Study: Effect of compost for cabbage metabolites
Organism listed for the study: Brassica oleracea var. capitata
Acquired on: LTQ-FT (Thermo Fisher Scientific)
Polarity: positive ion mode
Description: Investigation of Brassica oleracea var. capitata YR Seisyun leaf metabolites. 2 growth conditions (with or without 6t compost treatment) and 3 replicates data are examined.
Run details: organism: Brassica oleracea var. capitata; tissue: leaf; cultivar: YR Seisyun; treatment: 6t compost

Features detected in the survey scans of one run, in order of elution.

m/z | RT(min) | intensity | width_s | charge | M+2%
1124.797 | 51.69 | 9.6e3 | 21 | - | -
1085.693 | 51.69 | 9.0e3 | 16 | - | -
188.019 | 51.72 | 3.5e4 | 23 | - | -
609.302 | 51.72 | 3.0e4 | 145 | - | -
391.283 | 51.72 | 2.1e4 | 15 | - | -
811.375 | 51.72 | 1.2e4 | 57 | - | -
1287.162 | 51.72 | 8.6e3 | 9 | - | -
540.604 | 51.72 | 7.3e3 | 14 | - | -
570.457 | 51.75 | 2.3e4 | 32 | - | -
799.461 | 51.75 | 1.9e4 | 12 | - | -
378.018 | 51.75 | 1.9e4 | 21 | - | -
1123.507 | 51.75 | 1.1e4 | 27 | - | -
810.841 | 51.75 | 7.5e3 | 18 | - | -
643.588 | 51.78 | 3.8e4 | 126 | - | -
851.252 | 51.78 | 1.6e4 | 58 | - | -
235.174 | 51.78 | 1.3e4 | 36 | - | -
497.111 | 51.78 | 1.2e4 | 17 | - | -
1253.535 | 51.78 | 1.1e4 | 12 | - | -
579.270 | 51.78 | 1.0e4 | 14 | - | -
727.394 | 51.78 | 1.0e4 | 19 | - | -
562.363 | 51.78 | 9.2e3 | 50 | - | -
308.001 | 51.81 | 4.2e4 | 7 | - | -
796.594 | 51.81 | 1.8e4 | 31 | - | -
1016.499 | 51.81 | 1.7e4 | 48 | - | -
818.414 | 51.81 | 1.7e4 | 19 | - | -
269.814 | 51.81 | 1.4e4 | 31 | - | -
812.421 | 51.81 | 9.8e3 | 16 | - | -
382.029 | 51.84 | 4.0e4 | 12 | - | -
998.289 | 51.84 | 1.5e4 | 31 | 1 | -
1101.613 | 51.84 | 8.9e3 | 46 | - | -
1141.582 | 51.84 | 7.4e3 | 12 | - | -
780.527 | 51.86 | 2.7e4 | 12 | - | -
641.271 | 51.86 | 1.8e4 | 46 | - | -
561.861 | 51.86 | 1.7e4 | 237 | - | -
189.015 | 51.86 | 1.6e4 | 25 | - | -
311.995 | 51.86 | 1.5e4 | 87 | - | -
117.591 | 51.86 | 1.1e4 | 19 | - | -
810.939 | 51.86 | 9.6e3 | 54 | - | -
1101.768 | 51.86 | 8.6e3 | 19 | - | -
188.020 | 51.89 | 3.7e4 | 15 | - | -
556.173 | 51.89 | 1.6e4 | 34 | - | -
777.234 | 51.89 | 1.2e4 | 58 | - | -
391.273 | 51.89 | 9.8e3 | 8 | - | -
1123.825 | 51.89 | 8.5e3 | 33 | - | -
555.175 | 51.92 | 1.2e4 | 28 | - | -
1139.615 | 51.92 | 1.2e4 | 17 | - | -
726.344 | 51.94 | 2.0e4 | 12 | - | -
539.623 | 51.94 | 1.5e4 | 49 | - | -
797.598 | 51.94 | 1.2e4 | 25 | - | -
999.558 | 51.97 | 3.9e4 | 22 | 1 | -
796.521 | 51.97 | 1.9e4 | 14 | - | -
1384.394 | 51.97 | 1.4e4 | 17 | - | -
1140.699 | 51.97 | 1.1e4 | 31 | - | -
382.029 | 52.00 | 3.6e4 | 8 | - | -
309.997 | 52.00 | 3.3e4 | 12 | - | -
561.818 | 52.00 | 3.3e4 | 259 | - | -
666.603 | 52.00 | 2.7e4 | 59 | - | -
117.589 | 52.00 | 1.7e4 | 46 | - | -
269.809 | 52.00 | 1.5e4 | 32 | - | -
1085.697 | 52.00 | 1.4e4 | 9 | - | -
658.510 | 52.00 | 1.1e4 | 22 | - | -
1123.457 | 52.00 | 1.1e4 | 17 | - | -
810.454 | 52.00 | 9.6e3 | 50 | - | -
304.646 | 52.00 | 9.2e3 | 27 | - | -
304.636 | 52.00 | 9.2e3 | 34 | - | -
188.019 | 52.03 | 3.5e4 | 25 | - | -
1125.614 | 52.03 | 2.9e4 | 220 | - | -
189.018 | 52.03 | 2.1e4 | 19 | - | -
797.525 | 52.03 | 1.6e4 | 12 | - | -
391.274 | 52.03 | 1.3e4 | 10 | - | -
707.491 | 52.03 | 1.2e4 | 19 | - | -
1104.706 | 52.03 | 1.1e4 | 10 | - | -
223.528 | 52.03 | 9.7e3 | 22 | - | -
117.589 | 52.06 | 1.6e4 | 80 | - | -
702.182 | 52.06 | 7.4e3 | 39 | - | -
818.914 | 52.08 | 1.1e4 | 16 | - | -
956.574 | 52.08 | 1.0e4 | 23 | - | -
610.306 | 52.08 | 9.3e3 | 60 | - | -
117.591 | 52.08 | 8.9e3 | 12 | - | -
382.029 | 52.11 | 3.5e4 | 10 | - | -
871.577 | 52.11 | 1.2e4 | 10 | - | -
824.553 | 52.14 | 2.8e4 | 10 | - | -
776.233 | 52.14 | 2.1e4 | 66 | - | -
1444.404 | 52.14 | 1.3e4 | 34 | - | -
644.592 | 52.14 | 1.3e4 | 51 | - | -
1280.217 | 52.14 | 9.3e3 | 23 | - | -
961.586 | 52.17 | 3.1e4 | 21 | 1 | -
117.590 | 52.17 | 1.4e4 | 94 | - | -
1383.399 | 52.17 | 1.2e4 | 167 | - | -
381.035 | 52.20 | 4.9e4 | 24 | - | -
309.998 | 52.20 | 3.7e4 | 36 | - | -
188.019 | 52.20 | 3.5e4 | 17 | - | -
1370.383 | 52.20 | 2.6e4 | 168 | 1 | -
482.405 | 52.20 | 2.1e4 | 21 | - | -
378.018 | 52.20 | 2.0e4 | 25 | - | -
727.336 | 52.20 | 1.5e4 | 19 | - | -
117.591 | 52.20 | 1.0e4 | 9 | - | -
1218.775 | 52.20 | 8.6e3 | 14 | - | -
616.502 | 52.23 | 1.8e4 | 19 | - | -
1287.173 | 52.23 | 8.4e3 | 17 | - | -
125.347 | 52.23 | 8.0e3 | 12 | - | -
223.532 | 52.26 | 1.4e4 | 9 | - | -
363.189 | 52.26 | 1.1e4 | 24 | - | -
374.569 | 52.26 | 1.0e4 | 26 | - | -
657.265 | 52.26 | 8.2e3 | 17 | - | -
1254.535 | 52.26 | 7.9e3 | 10 | - | -
382.029 | 52.29 | 3.9e4 | 9 | - | -
391.284 | 52.29 | 3.7e4 | 17 | - | -
1014.499 | 52.29 | 2.3e4 | 115 | - | -
1142.660 | 52.29 | 2.0e4 | 41 | - | -
811.401 | 52.29 | 1.5e4 | 45 | - | -
189.018 | 52.32 | 1.9e4 | 37 | - | -
266.232 | 52.32 | 1.4e4 | 29 | - | -
1450.949 | 52.32 | 1.3e4 | 45 | - | -
470.357 | 52.32 | 1.3e4 | 16 | - | -
469.400 | 52.32 | 1.2e4 | 9 | - | -
864.655 | 52.34 | 2.7e4 | 78 | - | -
1231.247 | 52.34 | 1.2e4 | 20 | 2 | -
1124.795 | 52.34 | 1.0e4 | 22 | - | -
1015.500 | 52.37 | 1.7e4 | 112 | - | -
363.181 | 52.37 | 1.5e4 | 57 | - | -
788.626 | 52.37 | 1.1e4 | 28 | - | -
1126.628 | 52.37 | 7.6e3 | 16 | - | -
382.029 | 52.40 | 3.2e4 | 16 | - | -
842.625 | 52.40 | 2.7e4 | 53 | 1 | 23
570.458 | 52.40 | 1.2e4 | 32 | - | -
269.815 | 52.40 | 1.1e4 | 7 | - | -
359.753 | 52.40 | 1.1e4 | 14 | - | -
1123.825 | 52.40 | 9.2e3 | 12 | - | -
844.679 | 52.43 | 3.1e4 | 49 | - | -
188.019 | 52.43 | 3.0e4 | 15 | - | -
1384.398 | 52.43 | 1.4e4 | 27 | - | -
727.395 | 52.43 | 1.2e4 | 21 | - | -
999.289 | 52.43 | 1.1e4 | 29 | - | -
842.714 | 52.43 | 1.0e4 | 38 | - | -
1222.344 | 52.43 | 1.0e4 | 17 | - | -
421.323 | 52.43 | 9.4e3 | 16 | - | -
628.172 | 52.43 | 8.1e3 | 21 | - | -
783.466 | 52.46 | 3.0e4 | 8 | 1 | -
761.484 | 52.46 | 1.7e4 | 8 | - | -
998.289 | 52.46 | 1.1e4 | 12 | - | -
1124.504 | 52.46 | 8.4e3 | 13 | - | -
778.511 | 52.49 | 4.3e4 | 10 | 1 | -
1368.385 | 52.49 | 2.1e4 | 74 | - | -
851.253 | 52.49 | 1.7e4 | 28 | - | -
117.591 | 52.49 | 8.0e3 | 19 | - | -
381.035 | 52.51 | 4.2e4 | 11 | - | -
235.165 | 52.51 | 1.6e4 | 18 | - | -
377.048 | 52.51 | 1.3e4 | 13 | - | -
1139.694 | 52.54 | 1.2e4 | 20 | - | -
1139.731 | 52.54 | 9.5e3 | 181 | - | -
608.330 | 52.54 | 8.5e3 | 17 | - | -
842.653 | 52.57 | 2.6e4 | 33 | 1 | -
1495.766 | 52.57 | 1.6e4 | 36 | - | -
653.573 | 52.57 | 9.3e3 | 13 | - | -
304.148 | 52.59 | 2.3e4 | 8 | - | -
727.335 | 52.59 | 1.4e4 | 12 | - | -
704.210 | 52.62 | 1.4e4 | 42 | - | -
526.432 | 52.62 | 9.9e3 | 17 | - | -
795.540 | 52.62 | 9.4e3 | 24 | - | -
1124.757 | 52.64 | 3.4e4 | 238 | - | -
562.846 | 52.64 | 1.3e4 | 95 | - | -
1066.642 | 52.64 | 1.2e4 | 64 | - | -
117.591 | 52.64 | 7.4e3 | 11 | - | -
725.375 | 52.67 | 3.5e4 | 30 | - | -
188.019 | 52.67 | 3.1e4 | 26 | 2 | -
304.148 | 52.67 | 2.9e4 | 18 | - | -
607.240 | 52.67 | 1.3e4 | 14 | - | -
607.249 | 52.69 | 4.8e4 | 20 | 1 | -
1385.825 | 52.69 | 1.9e4 | 27 | 1 | -
189.018 | 52.69 | 1.8e4 | 24 | - | -
562.363 | 52.69 | 1.2e4 | 38 | - | -
1088.519 | 52.69 | 9.5e3 | 12 | - | -
363.683 | 52.69 | 7.3e3 | 12 | - | -
303.639 | 52.72 | 3.5e4 | 23 | 2 | -
1213.579 | 52.72 | 3.4e4 | 15 | 1 | -
655.277 | 52.72 | 2.6e4 | 21 | 1 | -
303.652 | 52.72 | 2.3e4 | 20 | 2 | -
303.650 | 52.72 | 2.0e4 | 24 | 2 | -
639.283 | 52.72 | 1.8e4 | 14 | - | -
777.552 | 52.72 | 1.4e4 | 18 | - | -
794.536 | 52.72 | 1.3e4 | 27 | - | -
266.232 | 52.72 | 1.2e4 | 26 | - | -
799.489 | 52.72 | 1.1e4 | 11 | - | -
1215.566 | 52.74 | 4.3e4 | 30 | 1 | 46
615.498 | 52.74 | 3.9e4 | 58 | - | -
799.534 | 52.74 | 3.6e4 | 34 | 1 | -
235.165 | 52.74 | 2.3e4 | 12 | - | -
376.021 | 52.74 | 2.2e4 | 15 | - | -
607.325 | 52.74 | 1.4e4 | 23 | - | -
716.229 | 52.74 | 1.0e4 | 27 | - | -
497.111 | 52.74 | 1.0e4 | 27 | - | -
304.152 | 52.74 | 9.8e3 | 18 | - | -
1123.825 | 52.74 | 9.2e3 | 42 | - | -
629.274 | 52.77 | 2.6e4 | 23 | - | -
303.641 | 52.77 | 2.5e4 | 33 | 2 | -
726.343 | 52.77 | 2.5e4 | 21 | - | -
815.508 | 52.77 | 1.8e4 | 24 | - | -
188.021 | 52.77 | 1.3e4 | 9 | - | -
606.284 | 52.77 | 1.3e4 | 17 | - | -
794.561 | 52.77 | 1.2e4 | 29 | - | -
1218.776 | 52.77 | 1.0e4 | 12 | - | -
810.340 | 52.77 | 8.4e3 | 29 | - | -
998.571 | 52.77 | 7.8e3 | 15 | - | -
1139.575 | 52.79 | 2.3e4 | 171 | - | -
822.538 | 52.79 | 1.4e4 | 21 | - | -
1125.762 | 52.79 | 1.4e4 | 51 | - | -
303.634 | 52.79 | 1.2e4 | 23 | - | -
852.249 | 52.79 | 1.0e4 | 34 | - | -
378.049 | 52.79 | 9.0e3 | 44 | - | -
482.405 | 52.79 | 7.6e3 | 11 | - | -
308.001 | 52.82 | 3.3e4 | 18 | - | -
380.041 | 52.82 | 1.9e4 | 53 | - | -
648.353 | 52.82 | 1.9e4 | 9 | - | -
924.271 | 52.82 | 1.3e4 | 35 | - | -
795.566 | 52.84 | 1.2e4 | 15 | - | -
1101.611 | 52.84 | 1.1e4 | 11 | - | -
379.047 | 52.84 | 9.7e3 | 12 | - | -
561.827 | 52.87 | 2.8e4 | 228 | - | -
1372.381 | 52.87 | 1.7e4 | 45 | - | -
796.584 | 52.87 | 1.4e4 | 23 | - | -
816.512 | 52.87 | 1.3e4 | 24 | - | -
1121.735 | 52.87 | 1.1e4 | 12 | - | -
304.647 | 52.87 | 7.5e3 | 17 | - | -
363.181 | 52.89 | 2.1e4 | 26 | - | -
770.579 | 52.89 | 2.1e4 | 34 | - | -
378.018 | 52.89 | 1.6e4 | 32 | - | -
808.594 | 52.89 | 1.1e4 | 12 | - | -
1332.642 | 52.89 | 8.3e3 | 17 | - | -
188.019 | 52.92 | 2.9e4 | 8 | - | -
562.320 | 52.92 | 1.6e4 | 98 | - | -
1140.579 | 52.92 | 1.5e4 | 71 | - | -
727.347 | 52.92 | 1.4e4 | 32 | - | -
716.230 | 52.92 | 8.5e3 | 17 | - | -
644.591 | 52.94 | 1.6e4 | 12 | - | -
1125.540 | 52.94 | 9.7e3 | 32 | - | -
561.842 | 52.97 | 4.2e4 | 259 | - | -
308.000 | 52.97 | 4.2e4 | 17 | - | -
309.998 | 52.97 | 2.8e4 | 40 | - | -
778.511 | 52.97 | 2.6e4 | 8 | - | -
1121.642 | 52.97 | 2.4e4 | 119 | 1 | -
117.591 | 52.97 | 9.8e3 | 29 | - | -
1123.534 | 52.99 | 3.0e4 | 130 | - | -
783.466 | 52.99 | 2.3e4 | 9 | - | -
376.021 | 52.99 | 2.0e4 | 12 | - | -
189.018 | 52.99 | 1.8e4 | 30 | - | -
645.248 | 52.99 | 1.2e4 | 23 | - | -
1060.683 | 52.99 | 1.2e4 | 21 | - | -
363.187 | 52.99 | 1.1e4 | 21 | - | -
630.192 | 52.99 | 9.5e3 | 29 | - | -
1107.707 | 52.99 | 8.9e3 | 32 | - | -
799.440 | 52.99 | 8.7e3 | 8 | - | -
1101.775 | 52.99 | 8.0e3 | 18 | - | -
817.660 | 53.02 | 4.7e4 | 54 | - | -
304.646 | 53.02 | 8.5e3 | 15 | - | -
562.328 | 53.04 | 2.0e4 | 195 | - | -
1218.777 | 53.04 | 1.6e4 | 38 | - | -
555.175 | 53.04 | 1.5e4 | 30 | - | -
397.383 | 53.07 | 2.0e4 | 24 | - | -
1231.751 | 53.07 | 9.9e3 | 29 | - | -
1124.537 | 53.09 | 2.1e4 | 52 | - | -
376.021 | 53.09 | 2.0e4 | 9 | - | -
703.213 | 53.09 | 1.9e4 | 33 | - | -
818.664 | 53.09 | 1.5e4 | 54 | - | -
188.021 | 53.09 | 1.4e4 | 21 | - | -
925.273 | 53.09 | 1.2e4 | 29 | - | -
610.265 | 53.09 | 7.5e3 | 11 | - | -
303.652 | 53.09 | 7.4e3 | 17 | - | -
235.165 | 53.12 | 3.6e4 | 18 | - | -
607.280 | 53.12 | 2.5e4 | 12 | - | -
363.171 | 53.12 | 1.8e4 | 95 | - | -
497.111 | 53.12 | 1.5e4 | 104 | - | -
816.614 | 53.12 | 1.4e4 | 52 | - | -
309.997 | 53.14 | 2.5e4 | 12 | - | -
865.658 | 53.14 | 1.4e4 | 43 | - | -
781.558 | 53.14 | 1.2e4 | 11 | - | -
562.305 | 53.14 | 9.1e3 | 14 | - | -
696.349 | 53.14 | 7.9e3 | 12 | - | -
377.047 | 53.17 | 1.4e4 | 15 | - | -
376.051 | 53.17 | 1.0e4 | 40 | - | -
702.214 | 53.19 | 4.4e4 | 191 | - | -
1384.398 | 53.19 | 1.3e4 | 15 | - | -
839.642 | 53.19 | 1.2e4 | 14 | - | -
628.498 | 53.19 | 1.1e4 | 8 | - | -
1115.734 | 53.19 | 9.5e3 | 12 | - | -
1140.700 | 53.19 | 8.0e3 | 27 | - | -
672.527 | 53.19 | 7.9e3 | 9 | - | -
1424.931 | 53.22 | 1.2e4 | 12 | - | -
374.570 | 53.22 | 1.0e4 | 34 | - | -
817.618 | 53.22 | 8.3e3 | 51 | - | -
817.643 | 53.22 | 8.3e3 | 9 | - | -
363.181 | 53.24 | 2.3e4 | 47 | 2 | -
801.549 | 53.24 | 2.0e4 | 20 | 1 | -
852.249 | 53.24 | 1.1e4 | 11 | - | -
657.266 | 53.24 | 8.2e3 | 8 | - | -
796.594 | 53.27 | 3.1e4 | 29 | - | -
235.186 | 53.27 | 1.1e4 | 109 | - | -
1101.633 | 53.27 | 8.2e3 | 20 | - | -
381.035 | 53.29 | 4.1e4 | 23 | - | -
816.640 | 53.29 | 1.8e4 | 57 | - | -
363.174 | 53.29 | 1.5e4 | 104 | 2 | -
188.020 | 53.32 | 2.6e4 | 12 | - | -
827.492 | 53.32 | 1.7e4 | 8 | - | -
1035.427 | 53.32 | 1.1e4 | 17 | - | -
1444.397 | 53.32 | 1.0e4 | 14 | - | -
816.678 | 53.32 | 9.5e3 | 34 | - | -
235.187 | 53.32 | 7.6e3 | 30 | - | -
838.639 | 53.35 | 2.1e4 | 54 | - | -
376.022 | 53.35 | 1.9e4 | 12 | - | -
644.591 | 53.35 | 1.6e4 | 28 | - | -
378.018 | 53.35 | 1.5e4 | 8 | - | -
379.047 | 53.35 | 9.3e3 | 22 | - | -
1121.732 | 53.35 | 9.3e3 | 16 | - | -
726.391 | 53.37 | 3.3e4 | 133 | 1 | -
628.499 | 53.37 | 1.3e4 | 9 | - | -
188.021 | 53.37 | 1.3e4 | 14 | - | -
494.120 | 53.37 | 1.2e4 | 33 | - | -
667.607 | 53.37 | 1.1e4 | 32 | - | -
562.344 | 53.40 | 2.8e4 | 226 | - | -
430.371 | 53.40 | 2.3e4 | 65 | 1 | -
797.597 | 53.40 | 2.1e4 | 21 | - | -
363.187 | 53.40 | 1.0e4 | 32 | - | -
363.189 | 53.40 | 9.6e3 | 25 | - | -
1089.522 | 53.40 | 8.3e3 | 14 | - | -
1105.668 | 53.42 | 4.8e4 | 362 | 1 | -
726.344 | 53.42 | 3.7e4 | 11 | - | -
309.997 | 53.42 | 3.0e4 | 11 | - | -
811.401 | 53.42 | 1.6e4 | 42 | - | -
812.421 | 53.42 | 1.1e4 | 14 | - | -
852.249 | 53.45 | 1.4e4 | 35 | - | -
189.020 | 53.45 | 1.0e4 | 49 | - | -
223.529 | 53.45 | 9.6e3 | 22 | - | -
818.413 | 53.48 | 1.7e4 | 65 | - | -
311.995 | 53.48 | 1.4e4 | 25 | - | -
308.000 | 53.50 | 3.3e4 | 6 | - | -
610.296 | 53.50 | 1.6e4 | 13 | - | -
376.021 | 53.53 | 1.5e4 | 6 | - | -
610.306 | 53.53 | 8.6e3 | 51 | - | -
309.997 | 53.56 | 2.8e4 | 6 | - | -
1139.618 | 53.56 | 1.4e4 | 9 | - | -
584.472 | 53.58 | 1.3e4 | 45 | - | -
630.191 | 53.58 | 1.2e4 | 27 | - | -
493.117 | 53.61 | 4.3e4 | 132 | - | -
188.019 | 53.61 | 3.1e4 | 45 | - | -
189.018 | 53.61 | 1.6e4 | 25 | - | -
1123.507 | 53.61 | 1.4e4 | 91 | - | -
540.447 | 53.61 | 1.2e4 | 26 | - | -
378.018 | 53.61 | 1.2e4 | 13 | - | -
810.939 | 53.61 | 1.1e4 | 56 | 2 | -
1120.653 | 53.61 | 7.5e3 | 22 | - | -
1123.826 | 53.61 | 7.4e3 | 18 | - | -
1369.383 | 53.63 | 2.5e4 | 85 | - | -
1107.675 | 53.63 | 2.2e4 | 27 | - | -
117.590 | 53.63 | 1.3e4 | 78 | - | -
562.830 | 53.63 | 8.3e3 | 21 | - | -
188.020 | 53.66 | 2.2e4 | 14 | - | -
1126.619 | 53.66 | 1.4e4 | 10 | - | -
725.495 | 53.66 | 1.4e4 | 45 | - | -
1066.643 | 53.66 | 1.2e4 | 29 | - | -
1133.745 | 53.66 | 1.2e4 | 10 | - | -
1385.395 | 53.66 | 1.0e4 | 51 | - | -
1391.312 | 53.66 | 8.0e3 | 26 | - | -
1101.634 | 53.66 | 7.9e3 | 27 | - | -
609.270 | 53.69 | 3.0e4 | 40 | - | -
380.027 | 53.69 | 2.4e4 | 13 | - | -
1495.771 | 53.69 | 1.9e4 | 68 | - | -
470.357 | 53.69 | 1.3e4 | 30 | - | -
728.332 | 53.69 | 1.0e4 | 72 | - | -
672.526 | 53.69 | 9.9e3 | 10 | - | -
628.171 | 53.69 | 8.4e3 | 48 | - | -
599.409 | 53.71 | 2.1e4 | 18 | 1 | -
727.348 | 53.71 | 1.8e4 | 42 | - | -
117.590 | 53.71 | 1.1e4 | 42 | - | -
828.657 | 53.71 | 1.1e4 | 21 | - | -
617.420 | 53.71 | 1.0e4 | 19 | - | -
271.188 | 53.71 | 8.2e3 | 61 | - | -
824.554 | 53.74 | 2.4e4 | 24 | 1 | -
391.284 | 53.74 | 7.4e3 | 13 | - | -
829.509 | 53.77 | 1.0e4 | 14 | - | -
1127.692 | 53.80 | 1.6e4 | 22 | - | -
628.499 | 53.80 | 1.2e4 | 27 | - | -
726.407 | 53.80 | 9.8e3 | 34 | - | -
188.017 | 53.82 | 2.2e4 | 102 | - | -
377.046 | 53.82 | 1.1e4 | 35 | - | -
824.535 | 53.82 | 9.1e3 | 10 | - | -
1035.429 | 53.85 | 1.6e4 | 25 | - | -
778.230 | 53.85 | 8.1e3 | 10 | - | -
376.051 | 53.87 | 8.0e3 | 24 | - | -
237.187 | 53.87 | 7.6e3 | 16 | - | -
189.018 | 53.90 | 1.5e4 | 46 | - | -
188.021 | 53.90 | 1.1e4 | 19 | - | -
870.705 | 53.90 | 9.2e3 | 10 | - | -
188.020 | 53.93 | 2.5e4 | 14 | - | -
374.569 | 53.93 | 1.1e4 | 14 | - | -
541.281 | 53.93 | 1.1e4 | 14 | - | -
1124.510 | 53.93 | 7.7e3 | 18 | - | -
1140.574 | 53.96 | 1.5e4 | 72 | - | -
1294.364 | 53.96 | 1.1e4 | 14 | - | -
729.446 | 53.96 | 8.7e3 | 14 | - | -
308.000 | 53.98 | 3.9e4 | 37 | - | -
